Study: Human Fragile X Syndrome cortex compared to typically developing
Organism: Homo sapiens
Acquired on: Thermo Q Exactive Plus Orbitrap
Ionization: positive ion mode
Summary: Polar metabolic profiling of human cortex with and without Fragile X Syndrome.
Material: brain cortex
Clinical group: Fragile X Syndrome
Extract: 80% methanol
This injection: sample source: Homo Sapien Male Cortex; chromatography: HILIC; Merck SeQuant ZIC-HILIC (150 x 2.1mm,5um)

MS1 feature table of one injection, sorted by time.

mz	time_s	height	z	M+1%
112.040	509	2.2e5	-	-
251.036	509	2.0e5	-	-
163.054	509	1.9e5	-	-
130.098	509	1.8e5	-	-
398.032	509	1.6e5	-	-
98.097	509	1.1e5	-	-
108.012	510	3.9e5	-	-
235.129	510	2.9e5	-	-
144.066	510	1.7e5	-	-
237.164	510	1.6e5	-	-
148.004	512	3.5e5	-	-
84.042	512	2.6e5	-	-
114.111	512	1.6e5	-	-
523.048	512	1.5e5	-	-
184.064	513	3.1e5	-	-
210.087	514	2.4e5	-	-
288.119	514	2.0e5	-	-
201.160	514	1.5e5	-	-
257.096	516	2.7e5	-	-
264.119	517	6.3e5	-	-
228.117	517	4.1e5	-	-
712.222	517	2.9e5	-	-
87.048	517	2.1e5	-	-
89.049	519	2.1e5	-	-
711.934	519	2.0e5	-	-
184.064	520	5.9e5	-	-
104.107	520	5.9e5	-	-
119.090	520	4.3e5	-	-
86.063	520	3.0e5	-	-
278.124	520	1.9e5	-	-
104.063	520	1.6e5	-	-
104.081	520	1.3e5	-	-
155.043	520	1.2e5	-	-
261.108	521	2.8e5	-	-
831.006	521	1.9e5	-	-
91.030	521	1.5e5	-	-
266.123	521	1.2e5	-	-
148.053	523	3.9e5	-	-
310.087	523	3.5e5	-	-
128.071	523	2.6e5	-	-
105.068	524	4.6e5	-	-
179.049	524	2.9e5	-	-
340.028	524	2.3e5	-	-
89.079	524	1.8e5	-	-
70.037	526	1.5e5	-	-
346.047	527	3.5e5	-	-
252.108	527	3.2e5	-	-
399.129	527	1.8e5	-	-
130.086	527	1.3e5	-	-
678.106	527	1.2e5	-	-
513.139	527	1.2e5	-	-
297.108	527	1.0e5	-	-
79.042	529	3.7e5	-	-
222.029	529	2.9e5	-	-
431.118	529	2.5e5	-	-
98.024	529	2.1e5	-	-
421.110	529	1.9e5	-	-
210.197	529	1.1e5	-	-
246.156	530	4.8e5	-	-
766.699	530	3.8e5	-	-
104.060	530	2.8e5	-	-
130.046	530	2.8e5	-	-
381.103	530	1.8e5	-	-
427.106	530	1.3e5	-	-
85.029	531	4.5e5	-	-
254.019	531	2.2e5	-	-
204.226	531	1.7e5	-	-
260.027	531	1.4e5	-	-
156.069	533	2.5e5	-	-
84.042	533	1.9e5	-	-
170.042	533	1.5e5	-	-
185.071	534	4.0e5	-	-
136.049	534	1.8e5	-	-
101.060	534	1.4e5	-	-
148.119	534	1.2e5	-	-
373.321	534	1.1e5	-	-
184.155	534	9.7e4	-	-
130.061	534	9.1e4	-	-
76.040	536	5.0e5	-	-
424.195	536	4.6e5	-	-
345.077	536	2.4e5	-	-
89.043	536	2.1e5	-	-
302.134	536	1.6e5	-	-
226.038	536	1.4e5	-	-
131.034	537	4.4e5	-	-
711.935	537	4.3e5	-	-
70.029	537	4.2e5	-	-
156.082	537	4.1e5	-	-
130.054	537	3.3e5	-	-
766.621	537	1.9e5	-	-
112.087	537	1.7e5	-	-
129.102	537	1.6e5	-	-
317.083	537	1.6e5	-	-
85.042	537	1.0e5	-	-
195.003	538	4.6e5	-	-
201.087	538	3.2e5	-	-
130.055	538	3.2e5	-	-
248.160	538	2.5e5	-	-
830.506	538	2.5e5	3	80
184.091	538	2.0e5	-	-
